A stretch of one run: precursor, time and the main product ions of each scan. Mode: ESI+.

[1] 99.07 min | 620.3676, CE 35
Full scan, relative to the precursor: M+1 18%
       m/z     height
---------------------
  408.9661        999
  190.9763        715
  235.0166        287
  279.0183        227
  366.9164        205
  602.5428        204
  264.9499        167
  309.0666        123
  570.8812        105
  560.6443         78

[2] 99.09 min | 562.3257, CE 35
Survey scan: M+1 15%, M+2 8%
       m/z     height
---------------------
  365.0855        999
  366.0436        876
  527.9808        451
  367.0906        390
  528.9730        322
  527.2582        189
  235.0031         99
  267.0226         91
  266.0000         88
  545.4870         82

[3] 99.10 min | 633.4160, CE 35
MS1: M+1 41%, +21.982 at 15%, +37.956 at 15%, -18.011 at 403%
       m/z     height
---------------------
  615.2736        999
  573.2779        528
  545.4778        315
  575.4948        272
  533.2176        232
  341.1060        228
  597.1351        228
  519.6916        227
  431.1735        227
  269.0877        198

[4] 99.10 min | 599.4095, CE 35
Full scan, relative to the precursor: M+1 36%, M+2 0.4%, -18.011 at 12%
       m/z     height
---------------------
  583.5326        999
  411.2993        922
  543.5502        396
  540.9588        279
  366.3989        244
  397.4024        198
  258.2728        174
  573.3700        173
  237.1492        173
  419.1646        150

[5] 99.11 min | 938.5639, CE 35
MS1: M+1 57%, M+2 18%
       m/z     height
---------------------
  323.2349        999
  417.0898        703
  359.2254        681
  431.0996        650
  762.5203        583
  795.4661        512
  578.8649        495
  617.3267        420
  903.5483        407
  285.0162        333

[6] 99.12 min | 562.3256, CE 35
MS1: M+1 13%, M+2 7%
       m/z     height
---------------------
  365.1134        999
  366.0629        987
  527.8826        562
  367.1138        259
  528.9095        233
  265.9735        120
  526.9846        117
  310.0471         97
  545.6053         97
  264.9470         90

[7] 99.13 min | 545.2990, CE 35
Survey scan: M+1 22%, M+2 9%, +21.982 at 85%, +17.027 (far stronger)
       m/z     height
---------------------
  394.2419        999
  527.3730        807
  296.2904        209
  471.3707        116
  323.2731        116
  509.7332        110
  395.3358         92
  415.1052         92
  337.2622         90
  383.3890         86

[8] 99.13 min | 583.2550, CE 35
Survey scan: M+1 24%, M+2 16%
       m/z     height
---------------------
  564.3654        999
  565.4135        430
  482.3264        176
  414.3821        162
  524.4124        144
  283.2651        133
  255.2473        111
  539.6976         95
  546.5933         92
  506.4055         84

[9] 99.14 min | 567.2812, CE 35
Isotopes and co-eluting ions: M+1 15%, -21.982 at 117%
       m/z     height
---------------------
  530.9494        999
  367.0485        913
  549.4295        421
  368.0400        417
  366.2598        377
  548.5016        280
  365.3561        254
  369.0342        224
  479.2789        205
  271.1547        196

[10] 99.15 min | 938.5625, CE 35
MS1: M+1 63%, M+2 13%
       m/z     height
---------------------
  417.3228        999
  903.2081        533
  435.1638        402
  878.6445        311
  783.7364        259
  430.8494        255
  631.4081        172
  902.2377        170
  895.8652        170
  446.2457        169

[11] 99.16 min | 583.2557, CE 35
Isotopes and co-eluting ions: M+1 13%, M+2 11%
       m/z     height
---------------------
  564.3439        999
  565.3430        573
  413.3855        200
  524.1022        180
  414.3760        180
  395.4008        153
  540.5408        132
  283.1891        130
  482.4441        129
  524.7706        124

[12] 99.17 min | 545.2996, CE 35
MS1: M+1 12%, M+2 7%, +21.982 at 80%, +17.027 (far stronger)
       m/z     height
---------------------
  394.2236        999
  527.4445        825
  471.2598        133
  487.4335        124
  501.5389        122
  341.3046        116
  395.2173        111
  443.2159        108
  413.0381        107
  310.9645        106

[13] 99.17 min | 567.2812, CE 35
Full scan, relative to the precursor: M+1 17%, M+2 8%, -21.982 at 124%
       m/z     height
---------------------
  367.1461        999
  530.8734        912
  366.4186        445
  368.1435        430
  365.0153        342
  548.5414        262
  549.3530        261
  507.0095        198
  369.0795        196
  269.0266        194

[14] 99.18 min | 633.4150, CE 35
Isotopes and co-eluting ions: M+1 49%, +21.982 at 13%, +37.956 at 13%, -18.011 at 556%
       m/z     height
---------------------
  615.2061        999
  545.3262        899
  559.4534        629
  575.4262        503
  529.4308        501
  571.5562        396
  445.5399        378
  573.3468        371
  365.2484        360
  515.1619        342

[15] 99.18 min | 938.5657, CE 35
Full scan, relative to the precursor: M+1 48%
       m/z     height
---------------------
  921.2325        999
  418.2614        841
  779.2495        584
  877.4086        551
  881.4068        531
  432.0632        503
  847.2628        475
  635.2697        445
  775.3458        444
  417.1061        441

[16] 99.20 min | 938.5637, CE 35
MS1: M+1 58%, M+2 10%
       m/z     height
---------------------
  904.4583        999
  921.3828        650
  739.2027        645
  922.3104        452
  712.8038        399
  726.8338        365
  418.3095        356
  663.3400        320
  906.9832        298
  504.2596        297

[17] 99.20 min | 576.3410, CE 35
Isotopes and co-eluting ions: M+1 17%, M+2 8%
       m/z     height
---------------------
  365.0665        999
  191.0482        128
  265.1022        123
  235.0027        103
  309.0026         81
  526.7325         67
  189.0720         64
  277.0855         44
  320.9985         38
  557.5963         31

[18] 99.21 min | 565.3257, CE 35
       m/z     height
---------------------
  271.1464        999
  366.0477        998
  367.0979        888
  529.6671        744
  433.0730        546
  368.1117        508
  365.0490        457
  528.7570        360
  266.9856        163
  234.9962        156

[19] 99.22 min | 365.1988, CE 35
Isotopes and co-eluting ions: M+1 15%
       m/z     height
---------------------
  147.0898        999
  347.2631        592
  191.0452        385
  235.0768        233
  337.2489        181
  307.3687        169
  277.1037        148
  321.0405        129
  291.1018        127
  203.0607        115

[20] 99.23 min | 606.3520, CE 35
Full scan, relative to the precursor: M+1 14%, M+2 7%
       m/z     height
---------------------
  409.0819        999
  570.8217        229
  190.9230        206
  366.9597        129
  309.1438         94
  265.0363         94
  235.0518         91
  278.9392         86
  323.0171         55
  352.8376         37

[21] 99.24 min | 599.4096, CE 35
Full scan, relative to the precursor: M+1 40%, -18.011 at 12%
       m/z     height
---------------------
  581.4431        999
  377.2885        743
  541.4094        739
  431.3787        476
  557.3447        433
  417.4465        382
  523.5154        331
  499.4978        323
  365.2495        264
  515.4370        201

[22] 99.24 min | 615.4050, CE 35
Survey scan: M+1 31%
       m/z     height
---------------------
  599.4672        999
  559.4102        536
  543.2095        292
  581.2693        189
  513.4047        160
  292.8309        159
  497.8122        139
  555.3766        137
  233.8983        123
  597.3907        104

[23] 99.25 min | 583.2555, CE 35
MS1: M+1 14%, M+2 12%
       m/z     height
---------------------
  565.4139        999
  523.4355        206
  509.0976        188
  325.3864        183
  302.2367        130
  383.4363        121
  277.3360        118
  515.4769        116
  436.3091        109
  399.0166        107

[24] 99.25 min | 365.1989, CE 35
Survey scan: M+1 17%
       m/z     height
---------------------
  146.9335        999
  347.3705        322
  190.9231        293
  235.0308        281
  307.0511        245
  188.9866        197
  203.0177        120
  145.0392        105
  323.2578        103
  321.2215         76

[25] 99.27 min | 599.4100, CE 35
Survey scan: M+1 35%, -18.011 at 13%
       m/z     height
---------------------
  541.4777        999
  581.5464        966
  557.4075        337
  431.4070        306
  417.3629        291
  377.3222        262
  299.2965        165
  211.0832        159
  221.1705        156
  391.3215        153

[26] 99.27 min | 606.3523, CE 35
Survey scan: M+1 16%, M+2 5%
       m/z     height
---------------------
  409.0394        999
  367.1029        240
  265.0375        158
  570.8654        152
  191.0336        138
  309.0312         91
  352.8573         80
  292.1583         71
  235.0087         59
  322.8386         56

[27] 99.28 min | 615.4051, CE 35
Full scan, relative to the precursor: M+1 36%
       m/z     height
---------------------
  599.4501        999
  559.4202        359
  501.4564        109
  571.4031         94
  597.3775         91
  525.3442         82
  390.2573         79
  413.4691         78
  581.5397         72
  383.4418         72

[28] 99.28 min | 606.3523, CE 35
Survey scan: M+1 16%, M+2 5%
       m/z     height
---------------------
  589.3441        999
  409.2736        968
  571.4279        964
  325.2341        959
  431.3874        699
  533.3823        670
  575.2364        566
  545.4642        540
  410.1277        533
  475.2996        527

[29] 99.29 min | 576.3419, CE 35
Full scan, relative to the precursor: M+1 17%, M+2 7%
       m/z     height
---------------------
  365.1378        999
  234.8826        170
  308.9713        153
  526.6988        134
  189.0682        130
  265.0099        127
  277.0349        126
  221.1075        126
  191.0432        113
  557.4638         47

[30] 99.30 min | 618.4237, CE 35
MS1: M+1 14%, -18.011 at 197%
       m/z     height
---------------------
  600.4926        999
  559.6533        303
  560.6584        244
  340.3674        233
  530.2360        216
  377.2047        207
  556.4543        199
  516.8215        198
  351.3282        193
  455.7978        190

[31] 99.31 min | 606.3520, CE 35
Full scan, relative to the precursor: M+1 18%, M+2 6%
       m/z     height
---------------------
  409.3904        999
  589.4785        823
  410.2138        668
  546.9371        412
  545.5324        397
  563.5045        379
  190.8517        323
  431.4891        307
  266.2138        300
  419.2128        292

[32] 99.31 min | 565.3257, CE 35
       m/z     height
---------------------
  366.1083        999
  367.0772        994
  365.0376        939
  528.7315        781
  529.8143        439
  368.0026        299
  271.1359        244
  311.0082        178
  267.0347        165
  433.0872        123

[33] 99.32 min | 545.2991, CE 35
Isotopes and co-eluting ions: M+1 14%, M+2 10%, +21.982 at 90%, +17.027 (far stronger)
       m/z     height
---------------------
  321.0112        999
  394.1943        748
  395.2584        670
  528.3895        599
  264.8629        460
  191.1699        318
  527.1893        301
  233.0373        227
  488.5347        212
  190.1409        199

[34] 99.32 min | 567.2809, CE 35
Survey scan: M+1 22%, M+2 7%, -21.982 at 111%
       m/z     height
---------------------
  305.1319        999
  549.4820        810
  477.2462        677
  368.0593        640

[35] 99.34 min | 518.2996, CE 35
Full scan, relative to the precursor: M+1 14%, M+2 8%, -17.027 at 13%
       m/z     height
---------------------
  320.9918        999
  483.0375        339
  482.2903        124
  265.0737         93
  500.2236         76
  352.7339         57
  500.9882         43
  309.0583         38
  232.8346         31
  351.0068         31

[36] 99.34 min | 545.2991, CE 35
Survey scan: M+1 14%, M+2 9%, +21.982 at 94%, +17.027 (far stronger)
       m/z     height
---------------------
  321.0932        999
  528.5054        829
  294.2251        820
  527.4341        376
  395.2229        252
  265.0902        235
  394.2392        217
  482.6550        201
  510.6782        175
  221.0379        164

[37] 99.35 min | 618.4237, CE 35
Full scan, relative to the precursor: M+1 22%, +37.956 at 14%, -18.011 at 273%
       m/z     height
---------------------
  600.4335        999
  560.3542        789
  558.4603        625
  582.8721        423
  254.8573        402
  421.7598        290
  496.2463        211
  565.4150        205
  365.2567        198
  391.2269        187

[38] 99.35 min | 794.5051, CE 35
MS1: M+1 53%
       m/z     height
---------------------
  597.4485        999
  517.3766        221
  759.3480        141
  741.2372        121
  306.9357         96
  661.5464         70
  630.9095         58
  409.3291         57
  586.7029         56
  615.2726         54

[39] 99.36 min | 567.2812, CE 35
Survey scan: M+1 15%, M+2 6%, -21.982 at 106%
       m/z     height
---------------------
  368.0564        999
  550.4203        729
  507.3038        691
  366.1492        665
  549.6331        641
  523.6863        629
  505.4262        600

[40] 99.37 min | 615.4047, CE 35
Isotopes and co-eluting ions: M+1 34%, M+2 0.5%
       m/z     height
---------------------
  598.4011        999
  558.4937        627
  430.3351        204
  557.2294         96
  364.4501         66
  540.6419         55
  312.2778         53
  446.4523         50
  580.5092         50
  389.1924         48

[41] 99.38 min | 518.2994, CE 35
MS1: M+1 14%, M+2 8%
       m/z     height
---------------------
  321.0472        999
  482.7712        465
  264.9361         91
  500.7964         70
  309.0645         58
  482.0505         57
  232.8918         55
  352.8881         46
  499.7247         35

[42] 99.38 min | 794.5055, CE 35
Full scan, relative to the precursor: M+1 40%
       m/z     height
---------------------
  597.2403        999
  759.5565        211
  517.4432        179
  643.9124         90
  736.6139         84
  453.4583         76
  661.3953         75
  561.3947         72
  590.5109         68
  741.4100         68

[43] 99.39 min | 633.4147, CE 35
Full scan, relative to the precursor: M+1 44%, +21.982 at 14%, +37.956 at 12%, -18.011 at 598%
       m/z     height
---------------------
  616.6296        999
  409.1216        777
  432.3752        620
  572.0230        592
  584.7942        586
  574.4697        520
  599.0851        411
  570.2012        398
  466.4578        364
  437.2158        350

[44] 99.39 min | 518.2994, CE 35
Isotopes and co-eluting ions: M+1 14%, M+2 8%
       m/z     height
---------------------
  322.0645        999
  321.0010        891
  483.8196        825
  266.0148        124
  310.0154        121
  482.8882        113
  353.8356         97
  264.8643         68
  232.8676         56
  500.7538         52

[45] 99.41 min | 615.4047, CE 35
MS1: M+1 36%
       m/z     height
---------------------
  598.4266        999
  558.4147        714
  430.2933        163
  429.3215         82
  540.4386         67
  498.4523         60
  311.2418         53
  300.3680         52
  580.6655         47
  364.2682         46

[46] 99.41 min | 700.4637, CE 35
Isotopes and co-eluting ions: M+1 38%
       m/z     height
---------------------
  503.4017        999
  647.3920        610
  665.1910        147
  485.4058         47
  664.5191         44
  682.6061         33
  309.2838         31
  629.4205         28
  681.8143         23

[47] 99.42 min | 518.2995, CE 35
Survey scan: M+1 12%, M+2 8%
       m/z     height
---------------------
  321.0801        999
  322.0527        965
  483.9120        879
  483.0005        191
  501.7316        120
  266.0256        116
  353.8681        100
  310.1196         98
  264.8738         76
  232.9724         71

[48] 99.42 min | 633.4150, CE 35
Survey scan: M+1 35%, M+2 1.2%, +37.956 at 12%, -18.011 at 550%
       m/z     height
---------------------
  616.5041        999
  578.3820        300
  615.5972        271
  617.3132        244
  574.7017        236
  588.2118        213
  513.2553        211
  476.3516        175
  418.3416        169
  292.3219        157

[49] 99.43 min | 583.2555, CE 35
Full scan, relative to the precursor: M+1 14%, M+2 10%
       m/z     height
---------------------
  395.3351        999
  566.4005        475
  567.2297        376
  524.3849        123
  525.3392        119
  265.1704        102
  548.5427         98
  511.3604         94
  371.3535         92
  453.2762         91

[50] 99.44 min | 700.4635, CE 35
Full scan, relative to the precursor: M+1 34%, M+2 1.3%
       m/z     height
---------------------
  503.3696        999
  647.3980        559
  665.2424        177
  485.3679         62
  309.1990         35
  521.5109         28
  629.3049         25
  664.3980         22

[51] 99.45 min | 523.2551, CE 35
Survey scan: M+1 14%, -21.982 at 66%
       m/z     height
---------------------
  505.4611        999
  465.4186        492
  435.3884        420
  487.2888        388
  417.2601        362
  247.1399        345
  477.3159        317
  322.0247        303
  323.0429        271
  463.5419        257

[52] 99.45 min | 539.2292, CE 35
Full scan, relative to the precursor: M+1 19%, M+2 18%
       m/z     height
---------------------
  521.3152        999
  479.4045        564
  520.4423        508
  480.5009        417
  448.1642        339
  282.1666        303
  507.5806        193
  380.9087        173
  451.2756        156
  493.2119        155

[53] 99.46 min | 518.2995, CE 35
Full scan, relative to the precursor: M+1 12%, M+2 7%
       m/z     height
---------------------
  484.8788        999
  321.1224        891
  323.0754        620
  322.1926        486
  267.0251        152
  502.7501        130
  354.8154        120
  483.8187        102
  311.1000         92
  296.3645         92

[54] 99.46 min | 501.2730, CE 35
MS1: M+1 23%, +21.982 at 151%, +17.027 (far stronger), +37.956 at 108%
       m/z     height
---------------------
  482.8603        999
  383.2638        602
  443.3156        512
  484.4608        510
  299.0519        456
  427.1070        450
  285.1041        427
  457.5314        388
  413.4538        376
  335.1645        370

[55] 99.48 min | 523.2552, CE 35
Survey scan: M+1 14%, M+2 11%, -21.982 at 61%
       m/z     height
---------------------
  504.5755        999
  505.4844        740
  463.2677        622
  487.2455        522
  435.3696        508
  324.1859        415
  271.3351        408
  409.2692        380
  359.1435        366
  261.1360        363

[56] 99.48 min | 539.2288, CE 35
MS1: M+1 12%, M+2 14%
       m/z     height
---------------------
  521.2828        999
  520.2864        533
  282.2833        482
  481.4924        292
  492.0119        247
  425.5214        241
  281.1890        219
  496.0174        204
  465.3196        198
  366.2697        183

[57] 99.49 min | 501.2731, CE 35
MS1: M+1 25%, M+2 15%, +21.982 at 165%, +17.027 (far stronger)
       m/z     height
---------------------
  482.8382        999
  483.4409        955
  279.2149        736
  457.3055        658
  441.2358        464
  283.1094        405
  255.0328        396
  313.3352        382
  427.3200        352
  338.1684        269

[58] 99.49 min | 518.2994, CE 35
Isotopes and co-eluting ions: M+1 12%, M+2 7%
       m/z     height
---------------------
  321.0068        999
  484.9548        816
  323.0953        598
  322.0844        463
  484.3105        236
  267.0254        145
  311.0783        141
  354.7702        112
  483.4716         74
  233.0268         62

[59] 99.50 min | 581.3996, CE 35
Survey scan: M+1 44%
       m/z     height
---------------------
  563.3956        999
  413.4667        308
  539.3942        150
  523.3414        142
  505.3211        134
  395.3755        133
  481.2870        115
  487.4100         84
  439.2955         78
  311.2288         74

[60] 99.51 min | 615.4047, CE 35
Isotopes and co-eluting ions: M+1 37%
       m/z     height
---------------------
  597.3423        999
  557.3544        237
  429.2687        209
  261.2503         59
  377.3351         49
  389.2399         49
  447.3875         44
  539.3124         41
  445.4041         39
  364.2738         34

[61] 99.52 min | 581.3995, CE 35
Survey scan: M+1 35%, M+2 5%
       m/z     height
---------------------
  563.4825        999
  413.3657        264
  523.5268        159
  481.4447        135
  505.4526        131
  479.2563        118
  539.5734        115
  521.4670        112
  311.3104        109
  269.1852         95

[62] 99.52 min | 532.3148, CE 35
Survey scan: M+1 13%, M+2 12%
       m/z     height
---------------------
  321.0472        999
  264.9861        197
  232.9452        131
  309.0676        109
  482.3932         76
  189.0954         72
  483.0385         63
  191.0287         57
  353.0515         39
  221.1375         31

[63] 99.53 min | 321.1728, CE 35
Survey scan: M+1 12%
       m/z     height
---------------------
  144.9597        999
  233.0298        498
  189.0837        362
  147.0596        221
  191.0642        212
  277.0409        152
  102.9540        113
  303.1323         88
  235.0288         69
  278.8891         39

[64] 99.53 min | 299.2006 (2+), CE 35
       m/z     height
---------------------
  278.1856        999
  261.1507        420
  248.1449        311
  270.0919        278
  455.3599        266
  249.2254        232
  222.2318        146
  215.2244        126
  106.9924        107
  236.1930        101

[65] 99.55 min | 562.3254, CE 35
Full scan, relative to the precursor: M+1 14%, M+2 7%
       m/z     height
---------------------
  365.0790        999
  526.8174        295
  264.9283        124
  309.0602        106
  235.0134         72
  191.0872         43
  352.8859         41
  526.0705         37
  278.9804         24
  277.1121         24

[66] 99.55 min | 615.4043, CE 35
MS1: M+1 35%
       m/z     height
---------------------
  597.3408        999
  557.3958        190
  429.3401        160
  261.2768         69
  539.4367         46
  389.3022         42
  377.3583         40
  497.4001         39
  299.2669         38
  247.2784         35

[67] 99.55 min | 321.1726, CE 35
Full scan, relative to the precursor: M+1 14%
       m/z     height
---------------------
  145.0677        999
  232.9167        639
  189.1554        240
  146.9695        205
  191.0771        169
  235.0899        107
  276.9530         94
  102.9633         82
  303.2967         56
  279.1322         41

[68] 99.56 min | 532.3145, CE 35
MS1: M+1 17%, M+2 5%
       m/z     height
---------------------
  321.0579        999
  265.0070        181
  232.8912        144
  482.8956        110
  309.1108        101
  189.0491         76
  191.0450         52
  221.1326         42
  352.7227         41
  277.0054         30

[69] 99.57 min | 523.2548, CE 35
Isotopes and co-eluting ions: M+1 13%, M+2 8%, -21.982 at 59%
       m/z     height
---------------------
  432.9886        999
  506.2615        974
  505.3188        790
  261.1379        653
  479.3143        499
  392.1786        369
  435.5206        333
  434.3680        302

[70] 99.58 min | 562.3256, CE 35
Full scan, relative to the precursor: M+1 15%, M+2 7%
       m/z     height
---------------------
  365.0901        999
  526.7625        311
  265.0898        119
  309.0178        106
  234.9267         69
  191.0527         44
  352.7759         40
  525.9985         22
  221.1191         22
  276.9682         22

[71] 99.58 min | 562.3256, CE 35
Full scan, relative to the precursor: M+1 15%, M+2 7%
       m/z     height
---------------------
  365.0936        999
  526.8642        351
  366.1572        124
  264.9709        100
  309.0674         96
  527.9791         71
  234.9675         64
  526.0059         58
  352.8039         42
  191.1164         33

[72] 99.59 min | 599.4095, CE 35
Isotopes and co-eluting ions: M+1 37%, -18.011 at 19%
       m/z     height
---------------------
  582.3424        999
  583.2679        761
  564.3510        367
  542.5060        345
  378.2214        310
  432.3891        294
  418.4969        214
  558.5038        165
  524.3442        159
  500.4479        146

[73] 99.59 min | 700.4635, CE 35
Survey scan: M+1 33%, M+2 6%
       m/z     height
---------------------
  504.3920        999
  648.4099        515
  491.3445        413
  503.3542        320
  666.0534        229
  451.4496        151
  647.5307        121
  684.3152        119
  682.7812        100
  665.1795         68

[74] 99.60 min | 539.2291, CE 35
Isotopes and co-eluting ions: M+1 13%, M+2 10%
       m/z     height
---------------------
  522.5114        999
  521.3852        487
  367.3159        345
  504.3502        225
  523.3362        125
  309.3631        123
  368.1370        121
  401.3882        120
  465.3787        119
  407.6552        105

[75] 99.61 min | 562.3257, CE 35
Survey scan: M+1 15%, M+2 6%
       m/z     height
---------------------
  365.0050        999
  366.1609        519
  526.8209        343
  527.9241        255
  309.0516         82
  264.8718         77
  310.0847         76
  545.1647         74
  265.9605         71
  352.7246         61

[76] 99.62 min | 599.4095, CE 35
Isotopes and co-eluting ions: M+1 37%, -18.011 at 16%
       m/z     height
---------------------
  582.5607        999
  583.3133        425
  542.3650        327
  378.3630        219
  564.5625        178
  558.5159        170
  432.3554        152
  418.3254        149
  209.2017        121
  414.3566        106

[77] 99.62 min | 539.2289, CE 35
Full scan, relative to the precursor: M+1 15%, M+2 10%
       m/z     height
---------------------
  521.5189        999
  522.4653        694
  481.2313        273
  517.0038        185
  369.1829        182
  482.1815        177
  371.2946        173
  449.1450        148
  465.3586        128
  497.4515        112

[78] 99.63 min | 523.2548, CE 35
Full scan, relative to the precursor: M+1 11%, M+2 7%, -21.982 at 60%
       m/z     height
---------------------
  261.1635        999
  434.4383        971
  479.3752        957
  433.2886        954
  505.2478        930
  506.5491        919
  487.5248        472
  322.2081        441
  271.1227        423

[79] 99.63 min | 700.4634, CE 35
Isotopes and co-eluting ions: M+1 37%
       m/z     height
---------------------
  504.4866        999
  648.5205        999
  491.4114        569
  503.4989        312
  451.2675        174
  666.3654        164
  683.5782        146
  665.4214        103
  682.8729         77
  647.3727         75

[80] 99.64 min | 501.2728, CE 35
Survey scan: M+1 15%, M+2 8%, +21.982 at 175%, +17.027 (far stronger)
       m/z     height
---------------------
  277.1102        999
  484.2064        573
  466.4622        288
  189.1226        163
  485.0070        130
  467.3477        112
  261.0604        100
  388.4484         97
  256.1093         80
  410.3125         71

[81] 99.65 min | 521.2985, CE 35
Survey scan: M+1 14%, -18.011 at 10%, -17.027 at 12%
       m/z     height
---------------------
  485.7343        999
  322.0956        737
  323.1062        405
  321.0126        375
  324.1501        302
  503.4338        203
  267.9783        110
  270.3230        104
  312.0344         95
  267.0082         74

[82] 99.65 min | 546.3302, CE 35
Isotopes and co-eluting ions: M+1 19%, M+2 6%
       m/z     height
---------------------
  296.3539        999
  321.0348         37
  503.4463         23
  456.5279         22

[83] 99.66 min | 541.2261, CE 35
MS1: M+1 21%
       m/z     height
---------------------
  523.4821        999
  522.6226        445
  367.2041        341
  441.7888        237
  513.3736        211
  295.2754        210
  440.7399        156
  279.1422        141
  311.3553        134
  288.1632        128

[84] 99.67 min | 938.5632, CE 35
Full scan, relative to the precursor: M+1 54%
       m/z     height
---------------------
  417.1777        999
  903.3051        736
  920.4867        362
  685.3226        327
  677.0667        313
  874.6917        282
  646.0027        239
  866.3301        230
  418.3566        222
  683.6031        214

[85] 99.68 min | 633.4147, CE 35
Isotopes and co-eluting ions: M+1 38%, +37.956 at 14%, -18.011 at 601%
       m/z     height
---------------------
  615.3574        999
  573.2942        601
  587.3939        273
  457.3284        156
  463.6818        151
  491.3758        150
  543.2619        134
  351.7194        120
  237.1027        118
  555.2415        117

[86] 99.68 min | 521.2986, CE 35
       m/z     height
---------------------
  485.9239        999
  322.0411        976
  323.0176        704
  321.0189        505
  324.1263        437
  485.0916        327
  296.3109        126
  355.8511        110
  354.8739        106
  267.0789        103

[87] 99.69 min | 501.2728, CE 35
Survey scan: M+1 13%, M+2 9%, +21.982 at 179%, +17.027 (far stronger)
       m/z     height
---------------------
  277.1447        999
  484.3397        281
  189.0359        180
  368.2551        107
  485.4491        100
  394.2441         97
  227.0556         66
  366.0829         52
  326.0952         49
  194.2204         47

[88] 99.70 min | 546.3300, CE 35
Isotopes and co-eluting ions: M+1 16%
       m/z     height
---------------------
  321.0542        999
  487.5032        596
  308.9079        530
  528.7151        521
  482.6746        428
  472.4846        377
  501.7801        354
  432.2881        290
  392.6732        267
  336.1873        258

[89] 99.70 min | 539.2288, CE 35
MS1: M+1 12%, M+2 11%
       m/z     height
---------------------
  523.3396        999
  522.5180        352
  505.1553        182
  279.0841        131
  288.1915        130
  192.9507        129
  369.8942        115
  237.1734        114
  467.0320        111
  436.0336        111

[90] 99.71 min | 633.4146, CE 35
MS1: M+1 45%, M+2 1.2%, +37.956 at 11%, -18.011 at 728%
       m/z     height
---------------------
  615.3766        999
  573.5120        617
  557.5355        236
  365.1132        219
  575.3057        166
  597.3203        156
  431.3122        153
  559.2356        153
  495.3584        138
  254.8109        118

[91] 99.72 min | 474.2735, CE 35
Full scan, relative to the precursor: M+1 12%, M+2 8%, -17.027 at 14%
       m/z     height
---------------------
  277.0134        999
  456.3048        202
  438.9814        125
  457.0184        112
  188.9979         64
  438.3731         62

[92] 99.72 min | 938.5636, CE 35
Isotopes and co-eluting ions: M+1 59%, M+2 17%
       m/z     height
---------------------
  431.1261        999
  903.2723        741
  473.3338        565
  831.3931        528
  417.3655        476
  878.6637        324
  812.2440        314
  575.6409        309
  418.3204        256
  432.0216        234

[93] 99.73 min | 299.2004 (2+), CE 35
       m/z     height
---------------------
  278.2501        999
  261.1785        459
  248.2429        216
  249.1489        214
  270.2578        211
  222.2261        193
  455.3315        189
  236.2161        131
  107.0557        115
  215.1359         94

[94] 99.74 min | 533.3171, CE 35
       m/z     height
---------------------
  322.0209        999
  321.0553        928
  266.0657        245
  232.9548        173
  483.5895        165
  264.9612        162
  310.0955        131
  234.0248         98
  189.0638         86
  484.2183         84

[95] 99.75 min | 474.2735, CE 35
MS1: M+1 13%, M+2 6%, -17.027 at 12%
       m/z     height
---------------------
  277.1134        999
  366.8534        366
  456.8551        341
  438.9887        197
  456.0278        100
  438.2377         63
  366.0744         58
  189.0617         44
  308.9211         26
  364.9251         20

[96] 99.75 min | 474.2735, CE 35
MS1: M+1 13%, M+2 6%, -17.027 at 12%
       m/z     height
---------------------
  278.0470        999
  457.3921        888
  276.9980        869
  439.7859        437
  367.8040        387
  366.8873        308
  271.1631        140
  438.8739        133
  387.3150         72
  429.2209         58

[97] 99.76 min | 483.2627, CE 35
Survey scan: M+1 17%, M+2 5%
       m/z     height
---------------------
  465.1885        999
  466.5539        860
  408.9243        517
  447.4058        508
  321.2725        363
  395.1524        358
  319.2490        313
  282.7133        298
  323.0540        273
  303.3079        268

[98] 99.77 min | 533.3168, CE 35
       m/z     height
---------------------
  321.0369        999
  322.0938        896
  265.8786        257
  232.9548        200
  483.8342        195
  264.8798        152
  189.1117        119
  233.9234        103
  309.9901        103
  309.0599         81

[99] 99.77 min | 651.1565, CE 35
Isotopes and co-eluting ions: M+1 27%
       m/z     height
---------------------
  271.0406        999
  519.1210        617
  565.0823         58
  433.1133         57
  475.1211         31
  453.0582         29

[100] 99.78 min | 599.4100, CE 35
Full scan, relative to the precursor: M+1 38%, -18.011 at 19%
       m/z     height
---------------------
  581.5366        999
  541.4401        277
  377.2499        251
  431.3738        237
  563.4238        210
  417.3560        184
  459.4619        143
  557.4959        134
  580.9173        125
  413.3223        119

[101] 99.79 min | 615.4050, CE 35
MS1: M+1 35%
       m/z     height
---------------------
  599.4677        999
  559.4636        503
  575.3528        181
  431.3284        123
  581.4393        120
  557.4841         99
  487.1472         90
  445.3200         87
  264.2059         78
  401.0329         71

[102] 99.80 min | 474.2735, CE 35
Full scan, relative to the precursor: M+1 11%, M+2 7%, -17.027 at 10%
       m/z     height
---------------------
  278.0473        999
  277.0093        922
  367.8099        505
  457.9075        471
  439.8785        384
  366.9621        263
  457.2896        177
  439.1006        108
  366.1521         63
  189.0147         52

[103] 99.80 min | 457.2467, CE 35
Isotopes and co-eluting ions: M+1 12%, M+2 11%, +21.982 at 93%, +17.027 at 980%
       m/z     height
---------------------
  439.3806        999
  325.2651        338
  429.1802        308
  381.0859        232
  255.1650        214
  235.1489        208
  265.8315        203
  448.1021        188
  413.9767        162
  399.4165        158

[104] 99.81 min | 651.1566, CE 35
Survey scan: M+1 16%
       m/z     height
---------------------
  271.0720        999
  519.2122        669
  565.1153         61
  433.1312         55
  403.2372         31
  633.1849         25
  475.2133         22
  501.2159         21

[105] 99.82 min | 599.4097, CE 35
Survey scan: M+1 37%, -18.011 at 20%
       m/z     height
---------------------
  581.4216        999
  541.4806        235
  431.3776        230
  563.4008        229
  377.2585        198
  417.3254        164
  557.4903        135
  209.1133        132
  365.2318        101
  459.3351         99

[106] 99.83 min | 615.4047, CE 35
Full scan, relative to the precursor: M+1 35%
       m/z     height
---------------------
  599.4715        999
  559.5085        482
  430.3491        112
  557.5406        108
  598.7366         80
  581.2136         77
  447.1863         76
  322.0512         76
  208.9796         73
  291.3561         72

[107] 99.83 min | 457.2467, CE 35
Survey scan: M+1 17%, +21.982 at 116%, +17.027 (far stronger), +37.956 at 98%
       m/z     height
---------------------
  411.3456        999
  439.2598        731
  325.1938        572
  275.2370        563
  369.1649        528
  442.4872        525
  251.1880        493
  327.2147        457
  339.2744        443
  372.9929        368

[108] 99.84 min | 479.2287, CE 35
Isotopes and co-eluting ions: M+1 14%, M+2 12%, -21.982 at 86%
       m/z     height
---------------------
  461.3860        999
  460.5294        709
  389.2721        698
  421.4057        480
  391.2969        299
  279.1161        273
  442.8108        226
  462.3138        199
  339.3872        198
  367.1638        195

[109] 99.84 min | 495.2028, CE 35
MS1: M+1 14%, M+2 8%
       m/z     height
---------------------
  477.3626        999
  476.3106        749
  439.2675        446
  437.2719        310
  435.4250        232
  292.8324        171
  433.3907        171
  389.1835        156
  467.3237        152
  337.0752        150

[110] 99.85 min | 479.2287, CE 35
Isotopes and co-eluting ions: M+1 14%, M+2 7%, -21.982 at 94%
       m/z     height
---------------------
  461.0678        999
  389.3435        404
  421.3037        348
  279.2252        234
  265.2329        185
  217.1113        178
  391.2612        168
  419.9963        163
  409.3838        151
  157.0879        145

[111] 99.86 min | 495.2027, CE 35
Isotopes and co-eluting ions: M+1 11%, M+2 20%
       m/z     height
---------------------
  477.4393        999
  393.3329        283
  476.3842        269
  486.3148        198
  435.4116        178
  437.2575        141
  439.1313        128
  295.1779        118
  383.3008        117
  421.3084        104

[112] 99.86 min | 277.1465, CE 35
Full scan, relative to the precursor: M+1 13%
       m/z     height
---------------------
  189.0961        999
  145.0593         30
  146.9640         25

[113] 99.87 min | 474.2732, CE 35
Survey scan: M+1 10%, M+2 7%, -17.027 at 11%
       m/z     height
---------------------
  277.0343        999
  458.7295        679
  278.9772        523
  440.7734        382
  368.7751        321
  278.0860        311
  367.9148        173
  366.7416        143
  458.0145        121
  189.1077         94

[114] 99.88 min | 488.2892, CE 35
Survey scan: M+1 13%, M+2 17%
       m/z     height
---------------------
  277.0563        999
  188.9831        280
  309.0099         63
  439.0581         45
  366.9524         30

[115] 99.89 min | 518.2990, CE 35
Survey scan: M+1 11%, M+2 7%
       m/z     height
---------------------
  321.0495        999
  482.8362        470
  265.0062         99
  309.1663         73
  500.6976         67
  352.7662         55
  232.9370         48
  481.7531         30
  410.7148         28

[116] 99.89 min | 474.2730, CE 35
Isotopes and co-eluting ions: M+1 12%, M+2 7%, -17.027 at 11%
       m/z     height
---------------------
  277.0052        999
  458.8010        626
  279.0327        610
  278.0515        437
  441.0210        422
  368.8549        398
  458.0415        233
  367.8313        138
  366.9287        130
  457.1540         71

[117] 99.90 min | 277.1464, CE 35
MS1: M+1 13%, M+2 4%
       m/z     height
---------------------
  189.0789        999
  147.0617         28

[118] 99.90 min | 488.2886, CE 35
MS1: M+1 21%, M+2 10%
       m/z     height
---------------------
  277.0664        999
  188.9876        318
  309.0582         53
  438.9001         46
  366.8910         30

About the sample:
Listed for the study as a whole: Petroselinum crispum, blank sample
Instrument: LTQ-FT (Thermo Fisher Scientific)
Sample: cultivar: Paramount; organism: Petroselinum crispum; treatment: greenhouse grown, 15N labeled; tissue: shoot
Dataset: LC-MS analysis of parsley
